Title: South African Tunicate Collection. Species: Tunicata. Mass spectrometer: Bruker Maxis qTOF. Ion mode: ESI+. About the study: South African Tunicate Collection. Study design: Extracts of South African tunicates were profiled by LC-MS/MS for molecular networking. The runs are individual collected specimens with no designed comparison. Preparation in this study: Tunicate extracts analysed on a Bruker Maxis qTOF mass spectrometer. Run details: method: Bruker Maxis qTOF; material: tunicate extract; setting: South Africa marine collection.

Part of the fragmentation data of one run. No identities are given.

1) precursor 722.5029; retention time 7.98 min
over 20%	184.0723, 209.1912, 247.2060, 291.2302, 413.1896, 661.4550, 719.4949, 720.4979, 722.4968
up to 20%	133.0888, 325.1527, 329.2420, 337.1054, 460.2603, 705.4600

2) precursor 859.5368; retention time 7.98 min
over 20%	859.5406
up to 20%	163.1084, 184.0715, 276.0717, 320.0527, 471.3101, 477.2755, 545.3066, 559.3177, 709.3588

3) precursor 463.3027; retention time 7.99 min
over 20%	463.3018
up to 20%	123.1196, 127.0397, 143.0312, 180.1187, 199.0947, 209.1902, 253.1569, 253.2281, 278.0948, 301.1665, 305.2355, 322.1914, 337.1662, 429.2550, 430.2940, 443.3173, 460.2680

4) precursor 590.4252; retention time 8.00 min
over 20%	184.0712, 301.1400, 573.3963, 590.4286
up to 20%	133.0862, 147.0780, 165.0903, 200.0993, 247.2035, 283.2332, 293.1768, 315.1937, 317.2084, 319.2232, 333.1634, 337.1053, 451.8276, 574.4033

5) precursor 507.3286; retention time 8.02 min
over 20%	507.3304
up to 20%	98.9802, 104.1085, 124.9996, 142.0567, 184.0735, 200.1041, 209.1902, 243.1212, 293.1787, 301.1415, 302.1473, 330.2121, 381.1862, 394.7465, 421.2202, 422.2218, 425.3208

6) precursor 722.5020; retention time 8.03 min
over 20%	247.2046, 720.4962, 722.5051
up to 20%	122.1000, 144.0725, 147.0805, 184.0747, 291.2380, 375.2532, 381.2568, 415.2446, 421.3109, 610.6606, 641.3651, 700.3994, 705.4795, 719.4952, 719.5876

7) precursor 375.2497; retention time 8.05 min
over 20%	373.3166, 375.2504
up to 20%	149.0606, 175.1118, 246.1738, 249.1503, 253.1768, 265.1466, 335.1432, 353.1747, 372.7112

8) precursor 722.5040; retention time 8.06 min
over 20%	133.0845, 184.0735, 247.2035, 291.2318, 337.1069, 424.7463, 516.3234, 705.4827, 706.4807, 715.7560, 719.4907, 720.3872, 720.6039, 722.5023
up to 20%	135.0752, 419.1835, 447.2404, 511.2943

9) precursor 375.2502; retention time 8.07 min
over 20%	375.2511
up to 20%	165.1056, 185.0843, 186.9863, 209.1797, 256.1775, 273.1429, 297.1056, 305.1413, 315.2015, 335.1715, 355.7687, 357.2914, 359.2480, 373.3144, 373.3636

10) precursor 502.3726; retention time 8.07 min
over 20%	209.1907, 293.1731, 294.1753
up to 20%	107.0508, 121.0662, 177.1169, 191.1051, 233.0847, 247.2091, 248.2082, 279.1700, 291.2305, 292.2750, 359.2058, 442.2985, 485.3421, 486.3543, 502.3751

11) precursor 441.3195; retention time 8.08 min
over 20%	231.1725, 232.1753
up to 20%	122.0691, 133.0860, 209.1927, 227.1245, 233.1940, 235.1644, 235.1995, 241.1602, 249.1834, 285.1901, 291.2280, 315.1795, 316.1774, 349.2344, 439.2213, 441.3219

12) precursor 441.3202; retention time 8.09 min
over 20%	231.1723, 232.1757
up to 20%	119.0487, 125.0891, 165.0929, 183.1191, 209.1898, 233.1916, 235.1650, 235.2082, 238.0295, 249.1808, 253.2100, 288.1466, 291.2315, 315.1792, 316.1791, 441.3185

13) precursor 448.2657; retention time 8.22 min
over 20%	223.2055, 224.2080, 261.1856
up to 20%	110.0698, 192.1090, 209.1049, 209.1907, 223.0957, 223.1436, 223.1674, 226.2161, 239.2017, 247.2262, 262.1823, 277.1594, 306.6785, 430.4209, 448.2708

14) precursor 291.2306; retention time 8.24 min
over 20%	107.0906, 124.0770, 163.1166, 164.1348, 171.1212, 175.1064, 178.1619, 179.0717, 216.1487, 244.1838, 249.1835, 256.3079, 262.2612, 268.1848, 275.2046, 275.2413, 276.2686, 291.2322

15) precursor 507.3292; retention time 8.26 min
over 20%	223.2065, 507.3301
up to 20%	98.8971, 118.1331, 153.1276, 200.1067, 223.0898, 224.2126, 245.1864, 270.2805, 287.1633, 291.2252, 299.1627, 349.7220, 367.3126, 379.3216, 486.4464, 500.3616

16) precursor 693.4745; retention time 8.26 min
over 20%	693.4776
up to 20%	184.0717, 185.1153, 186.0712, 333.1722, 337.1046, 341.1463, 357.2299, 365.1433, 385.1930, 388.2278, 407.1769, 408.2392, 411.3249, 416.8000, 433.0129, 487.2430, 553.4229

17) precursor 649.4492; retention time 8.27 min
over 20%	337.1079, 649.4481
up to 20%	104.1063, 149.8732, 171.1322, 301.1355, 311.1920, 317.2560, 327.2229, 330.2410, 333.1746, 338.1057, 339.1147, 363.1558, 365.1208, 375.2487, 623.9128, 630.4250

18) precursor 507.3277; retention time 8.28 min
over 20%	223.2051, 507.3297
up to 20%	125.0930, 135.0471, 184.0737, 209.1914, 216.0674, 221.1883, 224.2084, 245.1859, 269.1831, 279.1042, 287.1925, 301.1397, 367.3215, 405.2209, 409.3106, 447.2950

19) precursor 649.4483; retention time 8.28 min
over 20%	337.1064, 649.4470
up to 20%	184.0741, 293.2503, 321.2508, 333.2391, 338.1077, 341.2764, 347.2253, 350.1968, 359.2196, 362.2420, 365.1434, 374.2295, 431.3016, 615.2841, 618.4048, 647.4041

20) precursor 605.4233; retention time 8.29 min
over 20%	605.4237
up to 20%	125.0014, 147.0792, 184.0704, 252.1167, 283.2661, 301.2220, 307.2553, 309.2753, 312.2517, 317.0610, 323.2515, 337.1057, 358.2534, 383.2324, 528.2963, 544.3747, 567.3633

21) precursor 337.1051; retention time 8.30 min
over 20%	337.1055
up to 20%	105.0358, 114.0902, 123.0775, 149.1330, 161.1008, 165.1315, 179.1885, 241.0694, 265.2172, 303.2411, 308.2277, 316.7530, 319.2625, 319.2938, 321.2820, 329.8943, 335.1831

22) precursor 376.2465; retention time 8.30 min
over 20%	376.2471
up to 20%	133.0805, 149.0233, 149.0631, 182.2041, 184.0751, 209.1849, 232.0630, 238.0667, 277.1936, 319.2906, 353.2381, 359.1912, 361.1350, 363.3160, 374.2274, 374.3124, 374.3567

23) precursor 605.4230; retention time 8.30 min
over 20%	605.4236
up to 20%	184.0755, 297.2466, 301.1462, 303.2285, 307.2524, 309.1594, 311.2557, 317.2469, 319.2284, 323.2603, 323.7785, 333.1693, 333.2131, 337.1086, 349.1819, 354.2181, 587.3979

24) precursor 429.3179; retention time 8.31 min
over 20%	209.1884, 223.2086, 429.3187
up to 20%	61.9705, 190.1601, 203.1068, 205.1375, 205.1953, 207.1715, 221.1909, 224.2093, 239.1051, 297.1113, 317.2085, 371.2466, 383.3452, 409.2780, 413.3179

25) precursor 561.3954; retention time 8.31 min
over 20%	561.3986
up to 20%	199.0816, 223.0988, 243.1785, 275.2621, 276.1615, 297.1216, 297.2429, 307.2787, 309.2748, 321.2478, 333.1677, 336.1877, 337.1054, 339.7487, 465.2456, 538.3729, 559.3230

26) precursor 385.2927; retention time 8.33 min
over 20%	385.2931
up to 20%	91.0567, 166.0783, 181.0526, 184.0744, 197.1832, 199.0624, 200.0672, 223.2079, 240.7961, 268.2602, 347.2103, 355.1406, 359.1672, 383.2497

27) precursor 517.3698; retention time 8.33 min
over 20%	297.2393, 517.3718
up to 20%	157.0893, 223.2059, 231.1756, 290.2073, 292.1883, 292.2556, 293.1783, 293.2423, 295.1805, 297.1880, 298.2442, 299.1652, 307.2560, 333.1649, 374.2488, 496.3924

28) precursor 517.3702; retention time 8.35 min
over 20%	297.2407, 517.3686
up to 20%	111.1156, 223.2059, 224.2067, 283.2267, 292.2611, 293.1750, 293.2495, 293.3006, 294.2011, 294.2808, 295.2254, 297.1878, 298.2407, 299.1625, 305.2128, 331.2111

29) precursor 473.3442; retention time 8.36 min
over 20%	473.3438
up to 20%	161.0588, 223.2054, 225.0764, 233.1453, 235.1705, 237.1862, 245.1858, 249.1837, 250.1891, 250.2126, 253.1624, 253.2132, 281.1410, 321.2169, 361.7765, 370.2731, 455.3235

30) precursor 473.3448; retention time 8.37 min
over 20%	473.3428
up to 20%	135.0798, 161.0577, 162.0682, 186.0978, 192.9588, 223.2097, 225.0756, 245.1842, 249.1812, 250.2161, 251.2013, 253.2138, 263.1974, 269.1984, 281.1335, 364.7839, 471.3416

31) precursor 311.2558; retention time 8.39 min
over 20%	209.1224, 237.1122, 255.1222, 309.2022, 311.2549
up to 20%	72.0101, 149.0611, 169.1572, 177.1004, 192.9614, 238.1101, 263.2351, 279.2025, 291.2023, 291.2673, 293.2898, 309.2393, 309.2787

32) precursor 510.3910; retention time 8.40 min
over 20%	104.1054, 184.0758, 223.2061, 510.3869
up to 20%	124.9984, 153.1234, 166.0700, 224.2092, 233.2147, 267.1956, 287.2316, 289.2258, 290.2068, 300.2342, 301.1397, 367.3174, 507.3170, 508.3273

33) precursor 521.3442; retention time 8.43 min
over 20%	297.2401, 298.2437, 521.3453
up to 20%	121.0296, 170.0898, 184.0710, 223.2080, 239.1981, 249.1781, 259.2037, 281.2069, 290.2147, 298.1705, 301.1415, 303.1950, 305.1860, 392.7935, 519.8297

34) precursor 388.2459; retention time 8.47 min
over 20%	388.2444
up to 20%	133.0998, 149.0219, 149.0963, 153.1532, 175.1090, 177.1271, 184.0801, 276.1239, 304.6861, 313.1683, 328.2280, 369.7794, 370.2461, 370.2825, 378.2911, 385.2943, 386.2914

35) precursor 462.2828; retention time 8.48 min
over 20%	183.1372, 223.2039, 239.2001, 240.2037
up to 20%	107.0859, 166.0421, 166.0934, 183.1620, 184.0741, 199.1198, 224.2080, 225.1436, 237.1739, 237.2475, 253.2129, 325.1497, 358.2748, 462.2828

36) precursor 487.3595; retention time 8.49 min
over 20%	253.2168, 487.3578
up to 20%	163.1336, 179.0721, 182.1984, 223.2053, 225.0767, 245.1841, 262.1820, 263.1972, 267.1910, 274.6988, 293.1714, 299.1529, 354.6892, 380.3055, 388.2390, 409.7686

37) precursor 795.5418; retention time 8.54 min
over 20%	184.0735, 795.5430
up to 20%	148.9906, 168.0845, 184.1175, 185.0760, 194.1794, 255.2267, 276.2106, 281.2308, 337.1076, 349.1770, 355.2751, 482.2779, 611.4992, 789.4440, 792.5940, 793.6384

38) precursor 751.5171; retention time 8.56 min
over 20%	184.0738, 751.5159
up to 20%	168.0769, 294.3150, 309.6676, 311.2573, 388.2444, 390.2666, 399.2056, 448.3170, 460.2571, 460.4370, 462.2821, 463.2796, 465.2718, 476.1971, 611.5410, 747.5686

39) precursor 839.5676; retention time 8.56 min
over 20%	184.0746, 839.5682
up to 20%	411.2800, 445.2627, 464.1871, 489.2392, 533.3845, 557.2922, 583.5504, 694.4090, 835.5848, 836.6159, 836.6925

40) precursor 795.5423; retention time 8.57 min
over 20%	184.0748, 795.5419
up to 20%	168.0776, 185.0758, 304.2425, 337.0228, 339.1841, 355.2832, 367.2276, 431.3049, 511.3243, 611.5366, 661.9100, 670.3794, 791.6746, 792.5794, 793.4952, 793.6444

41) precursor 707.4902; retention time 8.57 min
over 20%	184.0754, 707.4922
up to 20%	251.0155, 311.2544, 341.2657, 349.2293, 375.2542, 377.2303, 388.2480, 389.2483, 397.2556, 401.2308, 408.7068, 415.2421, 460.6888, 555.8440, 703.5558, 705.5848

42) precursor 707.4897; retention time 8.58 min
over 20%	311.2583, 707.4913
up to 20%	184.0738, 196.0267, 320.1346, 333.2072, 337.1045, 341.2641, 388.2446, 420.3125, 421.2292, 421.2642, 422.2605, 559.6199, 703.5460, 704.3340, 705.4179, 705.4626

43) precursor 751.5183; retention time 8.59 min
over 20%	751.5148
up to 20%	138.0704, 170.0813, 183.2361, 184.0723, 186.0791, 294.3269, 311.2574, 355.2820, 388.2404, 389.2530, 405.1921, 462.2876, 463.2705, 467.2040, 611.5372, 747.5604, 749.4405

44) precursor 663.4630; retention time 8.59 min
over 20%	311.2572, 388.2466, 663.4657
up to 20%	184.0750, 194.1199, 198.0479, 276.9052, 312.2598, 337.1015, 355.2768, 356.2282, 373.2281, 373.2696, 374.2294, 376.2459, 377.2289, 383.2318, 389.3136

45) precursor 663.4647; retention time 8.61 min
over 20%	311.2566, 663.4646
up to 20%	184.0735, 194.1183, 254.1602, 281.0106, 305.2490, 312.2563, 318.2299, 337.1037, 357.2390, 373.2718, 377.2184, 388.2469, 527.3629, 548.5809, 552.4305, 661.4821

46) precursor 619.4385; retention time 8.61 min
over 20%	311.2529, 619.4373
up to 20%	149.0609, 184.0931, 189.1217, 198.0842, 203.1743, 312.2584, 333.1636, 333.2635, 337.1060, 349.2343, 355.2871, 377.2406, 382.7578, 388.2443, 479.3351, 585.3664

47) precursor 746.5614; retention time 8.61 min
over 20%	168.0769, 184.0736, 389.2467, 455.2883, 457.2921, 729.5287, 746.5617
up to 20%	311.2622, 337.0980, 383.2251, 397.2244, 403.2925, 435.2216, 563.2466, 598.3734, 603.5552, 743.8970, 744.5455

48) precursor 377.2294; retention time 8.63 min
over 20%	377.2298
up to 20%	133.0909, 143.0858, 157.0806, 163.1527, 195.1225, 223.1018, 241.1077, 278.2238, 301.2087, 311.2526, 337.2142, 357.2455, 375.2919

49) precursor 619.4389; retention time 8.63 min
over 20%	311.2576, 619.4397
up to 20%	100.8947, 226.2223, 245.0237, 312.2645, 325.2145, 331.2593, 334.1662, 337.1021, 377.2240, 395.2455, 396.2979, 477.8820, 582.1566, 617.3436, 617.4428, 617.4805

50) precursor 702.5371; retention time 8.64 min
over 20%	133.0843, 184.0724, 311.2554, 337.1032, 341.2564, 388.2473, 389.2490, 700.4172, 702.5366
up to 20%	176.1027, 185.0778, 276.1162, 335.1703, 355.2826, 365.1386, 389.3252, 412.3087, 685.5016

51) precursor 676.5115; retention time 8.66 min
over 20%	388.2456, 389.2485
up to 20%	176.1067, 184.0723, 194.1188, 276.1204, 311.2560, 337.1042, 390.2484

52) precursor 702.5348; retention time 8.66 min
over 20%	184.0707, 311.2558, 337.1039, 388.2465, 389.2466, 702.5322
up to 20%	194.1173, 276.1223, 328.2305, 338.1154, 356.2816, 428.2413, 432.5157, 565.3552, 590.8501, 685.5121, 693.4418, 700.4509

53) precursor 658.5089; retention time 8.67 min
over 20%	135.1115, 149.1143, 184.0762, 201.0623, 297.2307, 302.2122, 331.2677, 334.1822, 337.1019, 365.1308, 377.2290, 388.2474, 389.2418, 473.7997, 641.4799, 642.4899, 658.5083
up to 20%	498.2912

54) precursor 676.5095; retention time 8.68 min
over 20%	311.2550, 388.2464, 389.2465
up to 20%	184.0715, 194.1155, 212.1289, 276.1226, 312.2575, 337.1010, 355.2840, 361.2478, 365.1383, 385.2379, 386.2276, 390.2526, 397.2290, 547.2823, 631.3185

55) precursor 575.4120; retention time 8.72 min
over 20%	575.4128
up to 20%	287.0901, 287.1618, 291.2063, 297.2356, 302.2078, 307.2643, 311.2571, 312.2632, 321.2469, 329.2512, 334.1667, 337.1042, 339.2910, 340.2066, 393.3270, 573.3040, 573.3555

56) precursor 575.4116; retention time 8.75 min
over 20%	575.4144
up to 20%	97.1055, 165.0471, 184.0737, 273.1851, 290.2811, 297.2432, 309.1046, 311.2571, 312.2598, 313.2091, 337.1020, 338.1059, 351.2373, 376.7000, 451.3037, 456.3751, 573.3370

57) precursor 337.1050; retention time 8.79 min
over 20%	337.1058
up to 20%	100.0396, 100.0714, 139.1499, 147.0767, 177.1353, 177.1708, 224.1216, 235.9111, 277.3357, 295.7448, 317.1917, 317.2867, 319.2658, 320.3033, 328.7139, 335.1772, 335.2470

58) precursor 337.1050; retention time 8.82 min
over 20%	337.1049
up to 20%	98.0996, 123.1206, 124.1168, 175.1461, 261.2285, 282.2056, 297.1808, 307.2628, 315.1723, 317.2429, 319.2328, 319.2948, 320.3060, 322.3232, 335.1877, 335.2542, 335.2933

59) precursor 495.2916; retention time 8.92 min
over 20%	259.2039, 260.2058, 493.2787, 495.2934
up to 20%	104.1042, 116.8740, 131.0850, 139.0737, 237.2241, 254.0558, 257.1868, 259.1642, 261.1096, 261.1895, 271.1964, 388.7802, 492.0826, 493.0740

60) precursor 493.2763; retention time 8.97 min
over 20%	259.2045
up to 20%	133.0689, 139.0812, 185.0836, 204.0117, 237.2220, 238.2242, 255.0808, 256.2697, 257.1863, 260.2090, 261.2111, 277.2151, 305.1521, 383.2610, 411.8005, 491.3679, 493.2779

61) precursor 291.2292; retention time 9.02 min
over 20%	161.0604, 179.0685
up to 20%	133.0648, 139.1088, 149.0982, 163.0609, 180.0717, 209.1515, 248.2160, 252.2750, 259.2013, 263.1662, 267.2060, 271.2098, 274.1967, 289.2137, 289.2503, 291.2264

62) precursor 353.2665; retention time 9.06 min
over 20%	331.3048, 338.3421, 353.2655
up to 20%	107.0838, 109.0977, 149.1343, 163.1429, 209.1567, 293.2440, 295.2831, 313.2955, 314.2938, 321.3138, 324.6983, 332.3036, 334.2812, 339.3542, 351.2823

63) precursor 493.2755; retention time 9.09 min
over 20%	259.2039, 493.2783
up to 20%	160.8504, 179.1535, 183.0678, 184.0715, 196.0294, 237.1527, 237.2222, 249.2273, 256.2639, 260.2067, 273.2121, 304.2144, 321.1387, 348.1908, 350.2721, 491.3240

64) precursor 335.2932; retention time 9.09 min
over 20%	100.0745, 149.0585, 315.2852, 333.1687, 333.2364, 333.2742
up to 20%	150.1093, 151.0904, 152.1074, 165.1299, 181.1020, 237.2205, 277.2155, 295.2043, 317.2783, 319.2890, 321.3210, 333.3257

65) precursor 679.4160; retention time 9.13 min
over 20%	679.4172
up to 20%	184.0736, 219.1760, 324.1991, 337.1020, 353.2718, 369.2282, 381.2407, 383.2738, 400.2850, 421.2697, 427.3136, 459.2231, 556.1857, 597.6470, 676.4742, 677.1308, 677.4758

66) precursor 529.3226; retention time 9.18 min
over 20%	251.2385, 252.2398, 529.3238
up to 20%	119.0863, 133.0645, 246.1931, 249.2257, 250.2278, 263.2386, 273.2210, 276.2343, 279.2299, 280.2716, 281.2170, 282.2813, 289.2199, 527.3049, 527.3376

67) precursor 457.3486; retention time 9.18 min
over 20%	457.3509
up to 20%	111.1153, 139.0759, 154.0509, 167.1425, 182.1558, 184.0693, 189.0927, 209.1938, 223.2047, 243.2211, 251.2377, 371.2201, 377.3645, 413.2674, 439.3337, 440.3177, 455.2894

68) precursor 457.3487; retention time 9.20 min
over 20%	457.3510
up to 20%	111.1162, 125.1367, 141.1700, 182.1923, 197.2290, 207.1368, 223.2071, 223.2440, 227.1297, 241.2159, 251.2353, 260.2471, 309.2371, 359.1679, 396.2981, 425.3249, 450.9398

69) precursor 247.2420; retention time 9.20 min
over 20%	109.1039, 119.0872, 123.0823, 135.0885, 137.0944, 151.1149, 159.1186, 177.1638, 193.1137, 195.1339, 245.1935

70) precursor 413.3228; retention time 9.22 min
over 20%	413.3242
up to 20%	102.0560, 125.0628, 135.0483, 153.0553, 159.1148, 172.0637, 184.0754, 220.1908, 227.1287, 251.2369, 284.1801, 289.2617, 339.2657, 370.3345, 395.2887, 404.3318, 411.1870

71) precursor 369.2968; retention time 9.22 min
over 20%	369.2987
up to 20%	151.1467, 184.0687, 257.1157, 324.3658, 327.2303, 335.2724, 349.3302, 355.2963, 367.2202

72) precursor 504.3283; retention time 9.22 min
over 20%	251.2377, 252.2399
up to 20%	121.1042, 125.0951, 181.1580, 195.1790, 197.0788, 236.1257, 253.2437, 501.3723, 502.3112, 502.3805, 504.3272

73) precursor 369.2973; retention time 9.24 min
over 20%	369.2984
up to 20%	122.0578, 184.0764, 220.1378, 238.2229, 252.2413, 261.1449, 299.1919, 327.2357, 328.2251, 349.3146, 351.2871, 367.2184

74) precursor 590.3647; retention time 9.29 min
over 20%	335.2197, 590.3666
up to 20%	188.1460, 189.1603, 201.1246, 207.1366, 223.0994, 234.1513, 270.1561, 280.1567, 297.2448, 325.2753, 336.2230, 419.2180, 478.2446, 530.3464, 531.3400, 588.3507
